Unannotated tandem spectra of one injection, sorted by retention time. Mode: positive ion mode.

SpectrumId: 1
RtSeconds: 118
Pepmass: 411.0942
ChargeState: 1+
mz_array: [56.7565,60.5743,92.5357,102.9918,103.6530,103.6869,107.4982,109.5796,110.5595,272.8584,306.6396]
intensity_array: [0.861,0.798,0.952,0.811,0.908,1.000,0.822,0.919,0.961,0.899,0.975]

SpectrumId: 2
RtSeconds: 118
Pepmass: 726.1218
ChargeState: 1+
mz_array: [132.1034,138.9857,263.9678,620.1202]
intensity_array: [0.825,0.869,0.911,1.000]

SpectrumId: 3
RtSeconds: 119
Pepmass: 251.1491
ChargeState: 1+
mz_array: [149.0449,167.0554,169.0348,209.1023]
intensity_array: [0.118,1.000,0.048,0.208]

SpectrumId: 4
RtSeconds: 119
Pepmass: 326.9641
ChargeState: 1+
mz_array: [51.3084,56.9907,69.7584,84.3017,214.5751,225.0425]
intensity_array: [0.403,0.370,0.520,0.518,0.499,1.000]

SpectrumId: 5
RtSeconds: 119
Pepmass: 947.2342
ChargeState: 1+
mz_array: [81.9577,86.8631,87.9824,99.0844,134.9442,213.1842,396.7666,485.1151,692.9958]
intensity_array: [0.658,0.652,0.678,0.795,0.726,0.699,0.807,1.000,0.851]

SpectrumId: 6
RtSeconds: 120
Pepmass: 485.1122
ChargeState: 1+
mz_array: [71.9175,161.7949,222.8339,339.7286,354.2869,356.2589,430.4047,455.2946,485.1126]
intensity_array: [0.031,0.029,0.031,0.039,0.032,0.033,0.039,0.032,1.000]

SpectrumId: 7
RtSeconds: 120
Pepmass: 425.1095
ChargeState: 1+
mz_array: [51.9423,62.9817,77.0757,95.8925,99.0830,121.9785,175.2237,425.1076]
intensity_array: [0.223,0.246,0.304,0.312,0.334,0.301,0.335,1.000]

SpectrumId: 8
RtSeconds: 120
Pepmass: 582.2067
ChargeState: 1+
mz_array: [66.2842,86.1186,89.5854,92.1715,96.8714,147.5694,182.3768,402.8638]
intensity_array: [0.769,0.855,1.000,0.899,0.898,0.783,0.834,0.964]

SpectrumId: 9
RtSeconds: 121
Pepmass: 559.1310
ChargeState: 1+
mz_array: [57.8919,62.9794,91.0041,91.0579,360.0615,559.1309]
intensity_array: [0.028,0.030,0.030,0.130,0.047,1.000]

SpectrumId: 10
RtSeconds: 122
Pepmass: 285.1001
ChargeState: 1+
mz_array: [80.0270,150.9486,159.0519,225.0427,225.0620,226.0434,227.0213,227.0406,229.0014,229.0215,247.0123,268.9786]
intensity_array: [0.029,0.033,0.034,1.000,0.325,0.051,0.130,0.686,0.095,0.077,0.045,0.072]

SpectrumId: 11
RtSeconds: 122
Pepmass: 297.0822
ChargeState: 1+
mz_array: [60.0061,73.0476,80.0011,91.0580,199.1961,225.0427,237.0794,265.0200,266.9990,281.0510,283.0302]
intensity_array: [0.024,0.058,0.026,0.230,0.027,0.103,0.054,0.060,0.183,0.304,1.000]

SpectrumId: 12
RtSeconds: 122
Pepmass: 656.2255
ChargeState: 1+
mz_array: [62.9828,215.8689,229.2145,231.8201,412.6547,653.8210]
intensity_array: [1.000,0.892,0.907,0.805,0.987,0.979]

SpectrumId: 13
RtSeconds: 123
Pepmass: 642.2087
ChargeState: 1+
mz_array: [148.0908,209.9987,215.0684,602.6215]
intensity_array: [0.746,1.000,0.700,0.815]

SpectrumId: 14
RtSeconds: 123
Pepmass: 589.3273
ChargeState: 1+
mz_array: [59.0612,65.0666,174.8099,373.8343,376.9951,443.2512,516.4103]
intensity_array: [1.000,0.500,0.604,0.582,0.556,0.566,0.626]

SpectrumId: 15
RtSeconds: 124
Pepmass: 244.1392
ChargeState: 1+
mz_array: [89.0078,94.8623,101.0091,119.0192,124.0248,137.0296,142.0350,143.0553,160.0456,161.0416,161.0659,179.0764,184.0820,202.0929,228.0410]
intensity_array: [0.023,0.020,0.081,1.000,0.025,0.637,0.579,0.025,0.285,0.046,0.781,0.711,0.032,0.026,0.102]

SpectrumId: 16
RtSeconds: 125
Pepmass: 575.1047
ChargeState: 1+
mz_array: [67.9225,77.9411,122.1587,241.8844,245.2079,313.3566,380.1903]
intensity_array: [0.828,0.821,0.957,0.870,0.924,1.000,0.912]

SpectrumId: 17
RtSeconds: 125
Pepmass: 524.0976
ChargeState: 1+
mz_array: [73.0478,91.0581,93.0044,167.0546,196.1685,320.8857,360.0296,419.9911,439.5305]
intensity_array: [0.135,1.000,0.176,0.180,0.133,0.132,0.295,0.200,0.141]

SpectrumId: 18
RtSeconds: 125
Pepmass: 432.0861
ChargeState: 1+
mz_array: [68.0150,91.0580,92.0470,214.2038,339.3111,345.9793,362.0264]
intensity_array: [0.281,1.000,0.278,0.268,0.287,0.508,0.453]

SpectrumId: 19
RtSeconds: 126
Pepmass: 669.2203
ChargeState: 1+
mz_array: [59.0613]
intensity_array: [1.000]

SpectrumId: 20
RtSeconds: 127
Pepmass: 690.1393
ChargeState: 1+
mz_array: [79.8815,91.0577,137.1069,167.0561,206.8074,246.0630,253.1605,534.9727,559.5110]
intensity_array: [0.605,0.787,0.683,0.836,0.623,0.742,0.700,1.000,0.785]

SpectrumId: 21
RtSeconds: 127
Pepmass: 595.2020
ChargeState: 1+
mz_array: [59.0613,91.0580]
intensity_array: [1.000,0.028]

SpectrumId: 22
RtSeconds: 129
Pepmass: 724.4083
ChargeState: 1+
mz_array: [61.9282,88.1129,137.8280,148.1271,155.9937,450.4825,485.0290,485.9479]
intensity_array: [0.169,1.000,0.181,0.176,0.239,0.195,0.205,0.240]

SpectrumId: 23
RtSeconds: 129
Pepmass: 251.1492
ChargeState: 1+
mz_array: [113.0505,130.9461,135.0808,149.0246,149.0453,167.0556,169.0345,209.1025]
intensity_array: [0.046,0.051,0.099,0.059,0.100,1.000,0.057,0.142]

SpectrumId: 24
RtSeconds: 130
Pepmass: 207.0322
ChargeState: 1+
mz_array: [118.0035,143.0363,165.1150]
intensity_array: [0.542,1.000,0.563]

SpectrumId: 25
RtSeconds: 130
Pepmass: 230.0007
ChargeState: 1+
mz_array: [55.9230,77.9743,100.1019,191.0314]
intensity_array: [1.000,0.852,0.828,0.912]

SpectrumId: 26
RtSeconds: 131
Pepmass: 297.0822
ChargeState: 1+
mz_array: [73.0476,91.0580,225.0427,256.2639,265.0206,266.9987,281.0506,281.0748,283.0304]
intensity_array: [0.069,0.269,0.123,0.060,0.076,0.189,0.300,0.029,1.000]

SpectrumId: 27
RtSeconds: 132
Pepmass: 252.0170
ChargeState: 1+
mz_array: [92.1560,168.0559,229.0007,247.0119]
intensity_array: [0.425,0.605,1.000,0.408]

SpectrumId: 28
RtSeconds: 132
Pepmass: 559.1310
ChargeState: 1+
mz_array: [91.0580,114.9862,171.1039,320.9918,334.1837,358.0684,359.0657,360.0669,559.1317]
intensity_array: [0.050,0.025,0.023,0.026,0.027,0.055,0.031,0.043,1.000]

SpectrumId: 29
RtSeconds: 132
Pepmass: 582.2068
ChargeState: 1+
mz_array: [53.0831,62.9826,385.0419,542.1240]
intensity_array: [0.456,0.981,0.660,1.000]

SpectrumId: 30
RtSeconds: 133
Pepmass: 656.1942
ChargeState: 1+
mz_array: [91.0582,167.0554,171.1798,345.1308]
intensity_array: [1.000,0.632,0.701,0.647]

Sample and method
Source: Homo sapiens
Acquired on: Thermo Scientific Q Exactive Orbitrap
Clinical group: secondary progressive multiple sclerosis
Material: cerebrospinal fluid
Time: 12 months after transplantation
Method: lipidomics positive mode
Treatment: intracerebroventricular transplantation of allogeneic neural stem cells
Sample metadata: time group: FU12
Dataset: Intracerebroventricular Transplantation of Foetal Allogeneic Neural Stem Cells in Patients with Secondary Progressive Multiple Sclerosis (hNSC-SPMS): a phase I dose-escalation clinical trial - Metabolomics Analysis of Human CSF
